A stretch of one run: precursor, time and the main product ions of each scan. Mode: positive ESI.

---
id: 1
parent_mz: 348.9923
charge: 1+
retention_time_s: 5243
data:
  - [288.9837, 100]
  - [259.0128, 33]
  - [179.0298, 32]
  - [140.0895, 32]
  - [182.0091, 31]
  - [117.1001, 28]
  - [212.0267, 26]
  - [217.0084, 26]

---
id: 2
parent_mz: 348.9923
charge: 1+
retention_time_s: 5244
data:
  - [331.3122, 100]
  - [291.1280, 37]
  - [239.1675, 21]
  - [287.3358, 13]
  - [332.4065, 11]
  - [197.1793, 10]
  - [289.2161, 10]
  - [303.2122, 9]
  - [261.3134, 9]
  - [305.3435, 8]
  - [340.3761, 8]
  - [267.0946, 6]
  - [247.0804, 6]
  - [264.1152, 6]
  - [179.1236, 6]
  - [251.2504, 5]
  - [245.0586, 5]
  - [233.0285, 5]

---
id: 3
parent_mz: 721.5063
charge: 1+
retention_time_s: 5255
data:
  - [183.9672, 100]
  - [703.6583, 90]
  - [661.4565, 49]
  - [702.8660, 30]
  - [686.6144, 27]
  - [677.4125, 25]
  - [663.7706, 24]
  - [597.7494, 23]
  - [636.2840, 17]
  - [567.4575, 16]
  - [297.1905, 16]
  - [198.0950, 16]
  - [185.1196, 16]
  - [637.2328, 15]
  - [413.2642, 15]
  - [713.1574, 15]
  - [531.6503, 14]
  - [704.5117, 13]

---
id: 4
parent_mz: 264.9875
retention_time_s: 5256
data:
  - [222.9770, 100]
  - [264.9871, 72]
  - [223.9782, 68]
  - [224.9789, 26]
  - [221.9928, 8]
  - [247.9730, 2]

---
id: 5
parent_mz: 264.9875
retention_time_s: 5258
data:
  - [247.2545, 100]
  - [132.1407, 58]
  - [133.0486, 46]
  - [219.2111, 30]
  - [246.2385, 24]
  - [205.1447, 21]
  - [248.1068, 16]
  - [207.0287, 16]
  - [237.1202, 13]
  - [181.1021, 12]
  - [166.1762, 12]
  - [221.1942, 10]
  - [177.0980, 9]
  - [168.0744, 9]
  - [222.1032, 9]
  - [150.0588, 9]
  - [223.9594, 8]
  - [223.1335, 8]

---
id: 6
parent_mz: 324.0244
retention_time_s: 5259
data:
  - [263.8748, 100]
  - [264.9536, 78]
  - [306.2385, 53]
  - [305.2108, 33]
  - [307.1330, 29]
  - [212.0651, 11]
  - [180.0212, 10]
  - [235.1847, 10]
  - [265.9911, 9]
  - [184.0274, 7]
  - [251.0026, 6]
  - [138.9893, 6]
  - [177.0816, 6]
  - [179.0589, 6]
  - [288.3062, 6]
  - [227.2836, 5]
  - [269.2937, 5]
  - [224.1295, 5]

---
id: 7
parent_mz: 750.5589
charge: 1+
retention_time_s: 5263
data:
  - [626.8002, 100]
  - [732.6417, 66]
  - [390.4180, 45]
  - [184.0274, 36]
  - [387.4034, 36]
  - [707.6111, 35]
  - [364.3619, 30]
  - [714.8329, 20]
  - [665.5880, 20]
  - [690.9692, 16]
  - [609.5491, 12]
  - [733.5938, 10]
  - [185.0453, 9]
  - [507.7127, 9]
  - [372.0908, 9]
  - [592.4387, 8]
  - [563.4370, 8]
  - [473.4775, 8]

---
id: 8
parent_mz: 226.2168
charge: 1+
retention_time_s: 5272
data:
  - [208.2561, 100]
  - [166.1519, 80]
  - [86.0735, 79]
  - [180.1892, 35]
  - [154.1824, 16]
  - [138.1316, 15]
  - [168.1929, 12]
  - [184.0895, 10]
  - [184.9841, 9]
  - [169.1865, 7]
  - [150.1385, 6]
  - [191.2059, 5]
  - [153.1104, 5]
  - [199.0966, 4]
  - [181.1269, 4]
  - [142.0647, 4]
  - [193.1933, 3]
  - [164.2120, 3]

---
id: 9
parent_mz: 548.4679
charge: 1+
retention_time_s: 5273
data:
  - [475.4695, 100]
  - [531.4351, 59]
  - [530.5930, 52]
  - [539.9532, 43]
  - [489.3118, 32]
  - [306.2157, 22]
  - [488.5579, 18]
  - [490.3834, 17]
  - [491.4029, 15]
  - [461.6672, 14]
  - [365.2957, 9]
  - [419.4777, 9]
  - [540.6031, 9]
  - [471.3160, 8]
  - [474.0760, 8]
  - [504.4898, 8]
  - [464.3760, 7]
  - [467.1818, 6]

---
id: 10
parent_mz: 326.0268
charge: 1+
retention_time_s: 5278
data:
  - [265.9601, 100]
  - [267.0570, 41]
  - [308.2657, 29]
  - [309.2388, 18]
  - [268.0438, 13]
  - [290.3106, 4]
  - [281.3444, 4]
  - [181.0047, 4]
  - [284.3094, 3]
  - [236.1494, 3]
  - [269.1499, 3]
  - [200.2434, 3]
  - [251.1455, 3]
  - [193.1771, 3]
  - [170.1234, 3]
  - [123.0054, 3]
  - [228.1540, 2]
  - [179.9780, 2]

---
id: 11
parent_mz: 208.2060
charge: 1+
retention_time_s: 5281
data:
  - [208.2059, 100]
  - [166.1599, 1]

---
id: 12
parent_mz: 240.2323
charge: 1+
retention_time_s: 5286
data:
  - [180.0781, 100]
  - [180.9909, 98]
  - [182.0443, 80]
  - [222.1881, 62]
  - [223.2004, 33]
  - [179.0247, 22]
  - [155.0784, 19]
  - [207.1922, 17]
  - [198.1162, 15]
  - [169.2164, 14]
  - [196.1601, 14]
  - [212.1991, 13]
  - [204.2349, 11]
  - [149.9955, 9]
  - [208.2157, 9]
  - [210.2589, 9]
  - [164.1621, 7]
  - [157.0212, 7]

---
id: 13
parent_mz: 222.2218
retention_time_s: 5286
data:
  - [222.2215, 100]
  - [164.9576, 11]
  - [162.9247, 2]
  - [180.0690, 2]
  - [162.0582, 1]
  - [204.1382, 1]
  - [205.9740, 1]
  - [161.9288, 1]
  - [180.1006, 1]

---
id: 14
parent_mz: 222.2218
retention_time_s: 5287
data:
  - [162.9511, 100]
  - [162.0360, 90]
  - [204.1319, 80]
  - [222.2204, 78]
  - [126.0588, 57]
  - [181.9581, 53]
  - [192.0733, 53]
  - [179.0898, 51]
  - [206.1657, 32]
  - [180.9009, 32]
  - [188.1349, 25]
  - [164.0926, 25]
  - [149.9605, 17]
  - [98.0527, 16]
  - [128.0353, 15]
  - [135.0596, 14]
  - [207.0477, 11]
  - [185.8926, 6]

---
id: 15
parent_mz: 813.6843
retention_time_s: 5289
data:
  - [184.0268, 100]
  - [795.9195, 29]
  - [754.7845, 13]
  - [755.6248, 9]
  - [753.5717, 8]
  - [729.6644, 4]
  - [796.9998, 4]
  - [771.8593, 3]
  - [797.8616, 3]
  - [728.7108, 2]
  - [735.5501, 2]
  - [630.6878, 2]
  - [726.8625, 2]

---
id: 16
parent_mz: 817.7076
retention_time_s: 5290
data:
  - [184.0639, 100]
  - [799.9077, 33]
  - [185.0583, 30]
  - [758.6309, 15]
  - [800.8670, 13]
  - [186.0544, 8]
  - [686.2198, 5]
  - [686.8304, 5]
  - [759.6503, 5]
  - [671.6303, 3]
  - [693.9034, 3]
  - [438.4390, 3]
  - [732.7889, 2]
  - [729.7046, 2]
  - [774.3159, 2]
  - [670.1611, 2]
  - [552.5403, 2]

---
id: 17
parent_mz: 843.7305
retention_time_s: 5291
data:
  - [183.9616, 100]
  - [825.7220, 31]
  - [783.7377, 12]
  - [785.7103, 7]
  - [826.5284, 4]
  - [784.6518, 4]
  - [758.5983, 3]
  - [185.0612, 3]
  - [811.8624, 2]

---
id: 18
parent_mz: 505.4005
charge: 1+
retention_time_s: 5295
data:
  - [487.4503, 100]
  - [447.1842, 36]
  - [488.3678, 35]
  - [497.1595, 26]
  - [445.2992, 19]
  - [469.3574, 18]
  - [446.2093, 16]
  - [443.1005, 13]
  - [420.0131, 12]
  - [357.1594, 12]
  - [319.3969, 12]
  - [305.2741, 11]
  - [267.1242, 11]
  - [421.2680, 10]
  - [220.9766, 10]
  - [248.2469, 8]
  - [225.2063, 8]
  - [375.4107, 8]

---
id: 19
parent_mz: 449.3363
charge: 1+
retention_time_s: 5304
data:
  - [431.4251, 100]
  - [291.2811, 85]
  - [290.1692, 75]
  - [141.0056, 69]
  - [309.2931, 48]
  - [142.0951, 45]
  - [391.3062, 40]
  - [389.2975, 40]
  - [308.2531, 36]
  - [289.2205, 28]
  - [390.2685, 25]
  - [433.1795, 21]
  - [407.3150, 14]
  - [441.0412, 11]
  - [361.4139, 11]
  - [151.1393, 10]
  - [432.3763, 10]
  - [393.4400, 10]

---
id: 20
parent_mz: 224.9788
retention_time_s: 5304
data:
  - [224.9790, 100]
  - [166.9574, 12]
  - [179.0272, 3]
  - [138.0007, 2]
  - [183.1130, 1]
  - [196.9662, 1]
  - [162.0003, 1]
  - [184.9679, 1]
  - [207.9761, 1]

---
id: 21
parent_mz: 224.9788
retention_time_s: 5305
data:
  - [179.0356, 100]
  - [207.1830, 96]
  - [183.1191, 36]
  - [165.2160, 26]
  - [137.1004, 23]
  - [208.2135, 22]
  - [182.2007, 21]
  - [184.0326, 17]
  - [166.9276, 17]
  - [168.1968, 11]
  - [181.2205, 11]
  - [197.1584, 11]
  - [169.2035, 8]
  - [154.1277, 6]
  - [163.0139, 6]
  - [123.1054, 5]
  - [141.1588, 4]
  - [140.0167, 4]

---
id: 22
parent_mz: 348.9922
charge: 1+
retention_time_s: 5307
data:
  - [331.3134, 100]
  - [289.1163, 25]
  - [291.2762, 23]
  - [332.2842, 21]
  - [306.1959, 16]
  - [150.1013, 15]
  - [305.2026, 13]
  - [195.2113, 13]
  - [303.1588, 13]
  - [307.1805, 12]
  - [321.2864, 11]
  - [87.0610, 11]
  - [233.1087, 11]
  - [313.2356, 9]
  - [149.0832, 9]
  - [266.8913, 8]
  - [247.1288, 7]
  - [317.1310, 7]

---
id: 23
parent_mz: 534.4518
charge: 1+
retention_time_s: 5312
data:
  - [516.5165, 100]
  - [517.3990, 47]
  - [476.3048, 32]
  - [474.4188, 21]
  - [525.3969, 20]
  - [475.2353, 17]
  - [375.4403, 15]
  - [452.3784, 15]
  - [505.1610, 15]
  - [490.2571, 13]
  - [393.2050, 12]
  - [523.1892, 11]
  - [498.3562, 10]
  - [477.3083, 9]
  - [433.4097, 9]
  - [500.4601, 9]
  - [450.3289, 8]
  - [263.1484, 8]

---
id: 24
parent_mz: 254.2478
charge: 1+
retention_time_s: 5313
data:
  - [236.1698, 100]
  - [100.0992, 57]
  - [168.1336, 46]
  - [237.1661, 37]
  - [208.2116, 29]
  - [194.1278, 26]
  - [196.1721, 19]
  - [164.2050, 18]
  - [187.1375, 16]
  - [222.1836, 15]
  - [219.2550, 12]
  - [226.2795, 12]
  - [169.1926, 11]
  - [210.9928, 10]
  - [182.1639, 10]
  - [210.0119, 10]
  - [198.0968, 10]
  - [212.2361, 8]

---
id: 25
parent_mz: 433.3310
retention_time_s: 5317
data:
  - [289.2076, 100]
  - [127.1208, 99]
  - [275.2812, 96]
  - [141.0367, 96]
  - [320.9973, 95]
  - [416.4688, 76]
  - [322.9744, 55]
  - [85.1185, 48]
  - [415.4547, 40]
  - [307.3022, 39]
  - [293.2540, 39]
  - [373.2178, 31]
  - [374.2260, 25]
  - [375.3125, 24]
  - [397.4562, 16]
  - [391.4486, 15]
  - [99.1125, 15]
  - [318.8832, 15]

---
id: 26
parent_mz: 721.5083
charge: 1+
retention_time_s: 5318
data:
  - [703.8762, 100]
  - [184.0820, 94]
  - [705.1308, 79]
  - [597.7281, 46]
  - [661.7469, 46]
  - [636.4031, 37]
  - [685.8376, 34]
  - [703.1007, 32]
  - [677.6678, 28]
  - [633.8350, 27]
  - [647.5836, 26]
  - [559.4680, 23]
  - [635.0068, 23]
  - [639.7812, 22]
  - [623.7701, 22]
  - [381.2321, 21]
  - [580.7432, 19]
  - [678.6086, 19]

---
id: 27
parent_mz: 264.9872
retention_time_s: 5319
data:
  - [222.9769, 100]
  - [264.9870, 73]
  - [223.9782, 67]
  - [224.9789, 26]
  - [221.9929, 7]
  - [247.9719, 3]

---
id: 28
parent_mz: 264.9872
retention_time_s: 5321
data:
  - [247.1856, 100]
  - [133.1545, 77]
  - [132.0431, 60]
  - [246.2530, 41]
  - [205.1031, 19]
  - [181.0605, 19]
  - [237.2369, 13]
  - [229.2466, 10]
  - [169.2135, 10]
  - [207.0872, 10]
  - [219.1957, 9]
  - [167.0238, 9]
  - [126.9961, 9]
  - [182.0977, 9]
  - [177.1226, 8]
  - [160.9877, 7]
  - [180.1345, 7]
  - [134.0683, 7]

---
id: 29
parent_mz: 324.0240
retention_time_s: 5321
data:
  - [264.9873, 100]
  - [264.0032, 46]
  - [222.9768, 19]

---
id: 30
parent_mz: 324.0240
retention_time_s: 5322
data:
  - [263.9915, 100]
  - [264.9937, 87]
  - [306.2556, 77]
  - [305.2921, 35]
  - [266.0684, 32]
  - [307.2105, 28]
  - [263.2116, 10]
  - [234.9039, 10]
  - [267.2550, 10]
  - [207.2568, 9]
  - [180.1105, 7]
  - [279.2013, 7]
  - [156.1471, 6]
  - [124.0998, 6]
  - [280.2155, 5]
  - [245.9796, 4]
  - [278.1870, 4]
  - [180.9557, 4]

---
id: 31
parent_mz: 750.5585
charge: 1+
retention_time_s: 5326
data:
  - [626.7562, 100]
  - [732.6666, 80]
  - [184.0863, 69]
  - [627.6301, 53]
  - [364.3648, 50]
  - [390.4267, 46]
  - [692.2652, 26]
  - [387.3280, 25]
  - [733.7519, 20]
  - [707.6403, 18]
  - [666.2458, 17]
  - [186.0197, 16]
  - [704.8080, 15]
  - [467.4111, 15]
  - [185.1078, 14]
  - [361.3520, 13]
  - [350.3550, 13]
  - [580.3500, 13]

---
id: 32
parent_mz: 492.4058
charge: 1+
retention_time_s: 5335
data:
  - [447.3582, 100]
  - [474.5079, 65]
  - [475.3705, 48]
  - [270.2211, 21]
  - [484.1296, 20]
  - [435.2756, 18]
  - [434.2959, 12]
  - [446.3967, 12]
  - [432.3511, 12]
  - [406.8795, 11]
  - [456.3791, 10]
  - [429.1824, 10]
  - [433.2579, 9]
  - [137.0749, 8]
  - [457.4212, 7]
  - [205.0124, 7]
  - [418.1970, 7]
  - [332.0538, 6]

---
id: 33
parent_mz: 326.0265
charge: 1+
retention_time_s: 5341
data:
  - [265.9088, 100]
  - [266.9622, 41]
  - [308.2562, 22]
  - [309.1961, 13]
  - [264.2133, 6]
  - [181.0441, 5]
  - [267.9535, 4]
  - [283.2217, 3]
  - [228.2016, 3]
  - [240.0869, 3]
  - [227.0872, 3]
  - [284.1661, 2]
  - [180.0252, 2]
  - [222.1197, 2]
  - [237.1681, 2]
  - [199.0927, 2]
  - [252.1103, 2]

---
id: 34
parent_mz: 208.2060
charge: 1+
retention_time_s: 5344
data:
  - [208.2059, 100]
  - [208.1696, 46]
  - [207.9763, 19]
  - [207.1969, 3]
  - [208.0966, 3]
  - [208.1356, 2]
  - [207.1811, 1]
  - [208.1210, 1]
  - [208.2553, 1]
  - [208.2459, 1]
  - [208.2369, 1]
  - [208.0739, 1]
  - [208.2639, 1]

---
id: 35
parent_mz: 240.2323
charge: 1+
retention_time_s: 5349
data:
  - [181.0338, 100]
  - [180.1140, 73]
  - [182.0260, 64]
  - [86.0948, 57]
  - [222.1536, 50]
  - [194.1980, 34]
  - [100.1124, 30]
  - [223.1799, 23]
  - [154.1829, 19]
  - [169.1047, 19]
  - [198.0719, 12]
  - [155.1450, 12]
  - [179.0319, 11]
  - [206.2649, 7]
  - [137.1818, 7]
  - [196.1721, 7]
  - [150.1654, 6]
  - [199.8057, 6]

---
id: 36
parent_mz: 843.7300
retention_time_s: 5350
data:
  - [184.0134, 100]
  - [825.8887, 36]
  - [785.7569, 11]
  - [784.7910, 4]
  - [783.6578, 4]
  - [487.0956, 3]
  - [826.5895, 3]
  - [643.0569, 2]
  - [758.6939, 2]
  - [573.6146, 2]
  - [808.0972, 2]

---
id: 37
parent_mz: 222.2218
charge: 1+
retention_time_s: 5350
data:
  - [222.2216, 100]
  - [164.9576, 11]
  - [162.9245, 3]
  - [180.0684, 2]
  - [204.1387, 1]
  - [138.0221, 1]
  - [106.9044, 1]
  - [205.9733, 1]
  - [120.0111, 1]
  - [180.1026, 1]
  - [220.2067, 1]
  - [119.9188, 1]
  - [161.9283, 1]

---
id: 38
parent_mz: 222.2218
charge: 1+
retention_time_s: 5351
data:
  - [180.0870, 100]
  - [204.2238, 92]
  - [162.0542, 79]
  - [164.8275, 65]
  - [206.9674, 40]
  - [182.0904, 32]
  - [181.0006, 32]
  - [187.2250, 29]
  - [100.1200, 28]
  - [177.1973, 27]
  - [179.1817, 24]
  - [123.0848, 20]
  - [164.1214, 19]
  - [194.2370, 18]
  - [111.1276, 14]
  - [138.1224, 13]
  - [110.1333, 8]
  - [167.1728, 7]

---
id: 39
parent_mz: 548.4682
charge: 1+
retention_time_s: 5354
data:
  - [475.4415, 100]
  - [531.4719, 75]
  - [530.5026, 54]
  - [463.2060, 26]
  - [490.4283, 25]
  - [489.3306, 22]
  - [488.4068, 20]
  - [540.0322, 18]
  - [540.6489, 17]
  - [461.2284, 14]
  - [418.2958, 11]
  - [305.1816, 11]
  - [513.2941, 11]
  - [415.6862, 11]
  - [474.1135, 10]
  - [351.3200, 9]
  - [436.5254, 9]
  - [319.1982, 9]

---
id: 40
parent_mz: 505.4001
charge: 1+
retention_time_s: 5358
data:
  - [487.5456, 100]
  - [497.1511, 61]
  - [447.4293, 47]
  - [445.3224, 36]
  - [420.1819, 21]
  - [488.3898, 20]
  - [459.4077, 19]
  - [469.4763, 16]
  - [411.4588, 15]
  - [489.4656, 15]
  - [441.0133, 14]
  - [393.4116, 13]
  - [355.0093, 13]
  - [423.1567, 12]
  - [333.0174, 12]
  - [386.4420, 12]
  - [446.2785, 11]
  - [277.2289, 11]

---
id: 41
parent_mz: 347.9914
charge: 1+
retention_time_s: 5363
data:
  - [330.2981, 100]
  - [304.1646, 28]
  - [288.1703, 28]
  - [329.3004, 26]
  - [313.3565, 21]
  - [154.2007, 18]
  - [261.2607, 18]
  - [246.2554, 16]
  - [235.1013, 16]
  - [305.2750, 16]
  - [331.3652, 15]
  - [303.3472, 14]
  - [163.1890, 13]
  - [289.2932, 11]
  - [179.1205, 10]
  - [312.0783, 10]
  - [227.2406, 10]
  - [133.1525, 9]

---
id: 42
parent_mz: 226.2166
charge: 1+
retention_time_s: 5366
data:
  - [166.0788, 100]
  - [208.1335, 54]
  - [100.1107, 39]
  - [141.0554, 27]
  - [209.1425, 23]
  - [167.1622, 17]
  - [193.1467, 13]
  - [140.0910, 13]
  - [155.1519, 11]
  - [121.9781, 10]
  - [184.2165, 10]
  - [168.1570, 9]
  - [181.0355, 9]
  - [136.0454, 8]
  - [194.2378, 7]
  - [137.0846, 6]
  - [179.0436, 6]
  - [150.1652, 5]

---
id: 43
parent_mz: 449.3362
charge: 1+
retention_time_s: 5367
data:
  - [431.3990, 100]
  - [291.2232, 92]
  - [141.0391, 86]
  - [290.1040, 75]
  - [142.1491, 56]
  - [389.2740, 43]
  - [309.2602, 37]
  - [391.2643, 34]
  - [289.0058, 28]
  - [86.0563, 25]
  - [308.2451, 23]
  - [85.0773, 22]
  - [99.0811, 21]
  - [390.3731, 15]
  - [365.2323, 15]
  - [137.0483, 14]
  - [432.4237, 14]
  - [413.3622, 14]

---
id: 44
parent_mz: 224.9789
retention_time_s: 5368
data:
  - [224.9790, 100]
  - [166.9574, 12]
  - [179.0268, 3]
  - [138.0005, 2]
  - [196.9660, 1]
  - [183.1129, 1]
  - [184.9682, 1]
  - [162.0005, 1]
  - [166.9782, 1]
  - [164.9230, 1]
  - [207.9747, 1]
  - [207.1863, 1]

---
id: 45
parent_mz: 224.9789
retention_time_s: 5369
data:
  - [207.1660, 100]
  - [179.0036, 96]
  - [165.1208, 27]
  - [183.9593, 19]
  - [168.1878, 16]
  - [183.1001, 12]
  - [179.9943, 11]
  - [208.2463, 11]
  - [197.2208, 10]
  - [123.1564, 9]
  - [181.0927, 8]
  - [155.0388, 7]
  - [206.1164, 6]
  - [139.0692, 5]
  - [161.1177, 5]
  - [124.0174, 5]
  - [166.0726, 4]
  - [182.1953, 3]

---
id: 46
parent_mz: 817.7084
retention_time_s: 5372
data:
  - [184.0485, 100]
  - [799.9392, 35]
  - [185.0307, 21]
  - [800.7181, 9]
  - [757.9312, 8]
  - [186.1136, 7]
  - [798.9731, 6]
  - [693.7707, 5]
  - [685.5133, 5]
  - [671.8323, 4]
  - [758.8674, 4]
  - [686.6195, 4]
  - [760.4612, 3]
  - [694.9569, 2]
  - [577.9072, 2]

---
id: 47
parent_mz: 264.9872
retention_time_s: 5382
data:
  - [222.9769, 100]
  - [264.9870, 78]
  - [223.9782, 73]
  - [224.9789, 26]
  - [221.9929, 8]

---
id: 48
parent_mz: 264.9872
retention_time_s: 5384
data:
  - [247.2446, 100]
  - [133.1758, 63]
  - [132.0959, 41]
  - [246.1906, 18]
  - [208.2388, 16]
  - [207.1713, 16]
  - [134.0906, 14]
  - [221.2053, 13]
  - [223.0349, 13]
  - [248.1690, 12]
  - [181.0984, 11]
  - [151.0096, 11]
  - [149.1619, 10]
  - [205.2338, 10]
  - [177.1013, 10]
  - [209.2065, 9]
  - [220.1521, 8]
  - [161.1337, 8]

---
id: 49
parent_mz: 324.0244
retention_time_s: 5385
data:
  - [264.0358, 100]
  - [264.9733, 73]
  - [306.2591, 61]
  - [307.2370, 22]
  - [305.2288, 19]
  - [266.0406, 16]
  - [210.0496, 13]
  - [238.8153, 9]
  - [282.0808, 8]
  - [196.0641, 7]
  - [281.1994, 6]
  - [249.1373, 6]
  - [179.1350, 6]
  - [169.0271, 6]
  - [180.1233, 6]
  - [110.9746, 5]
  - [282.9339, 5]
  - [178.0692, 5]

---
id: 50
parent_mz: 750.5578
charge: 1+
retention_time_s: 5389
data:
  - [626.7265, 100]
  - [390.4200, 44]
  - [183.9632, 36]
  - [732.5852, 35]
  - [387.3033, 23]
  - [364.3626, 21]
  - [665.2760, 21]
  - [690.4550, 17]
  - [691.6036, 14]
  - [741.1286, 13]
  - [392.4310, 13]
  - [185.0793, 12]
  - [734.3214, 10]
  - [649.5878, 9]
  - [391.3395, 9]
  - [687.2751, 9]
  - [693.2367, 8]
  - [186.0308, 7]

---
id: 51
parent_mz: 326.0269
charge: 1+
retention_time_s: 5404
data:
  - [266.0247, 100]
  - [267.0797, 50]
  - [309.2934, 18]
  - [226.2664, 7]
  - [291.2968, 7]
  - [268.0591, 6]
  - [182.0284, 6]
  - [265.1247, 4]
  - [290.2739, 4]
  - [200.0590, 3]
  - [183.1429, 3]
  - [237.0562, 3]
  - [281.2754, 3]
  - [251.0335, 3]
  - [212.1796, 2]
  - [270.1427, 2]
  - [245.0889, 2]

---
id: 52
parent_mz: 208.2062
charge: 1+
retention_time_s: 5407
data:
  - [208.2060, 100]
  - [208.1697, 43]
  - [207.9765, 19]
  - [208.0967, 2]
  - [207.1971, 2]
  - [208.1358, 2]
  - [207.1814, 1]
  - [208.1204, 1]
  - [208.2554, 1]
  - [208.2458, 1]
  - [208.2372, 1]

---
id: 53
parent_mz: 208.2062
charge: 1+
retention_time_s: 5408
data:
  - [180.2016, 100]
  - [165.0934, 56]
  - [165.8698, 48]
  - [182.1846, 21]
  - [190.1942, 18]
  - [100.1187, 14]
  - [122.0531, 13]
  - [136.1755, 13]
  - [135.0232, 12]
  - [148.1673, 10]
  - [87.0934, 10]
  - [172.2100, 8]
  - [149.1749, 7]
  - [124.0616, 5]

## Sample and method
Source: Homo sapiens
Acquired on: LTQ Orbitrap Velos
Material: primary lung fibroblasts
Time: 36 h
Treatment: mock infection (no virus)
Method: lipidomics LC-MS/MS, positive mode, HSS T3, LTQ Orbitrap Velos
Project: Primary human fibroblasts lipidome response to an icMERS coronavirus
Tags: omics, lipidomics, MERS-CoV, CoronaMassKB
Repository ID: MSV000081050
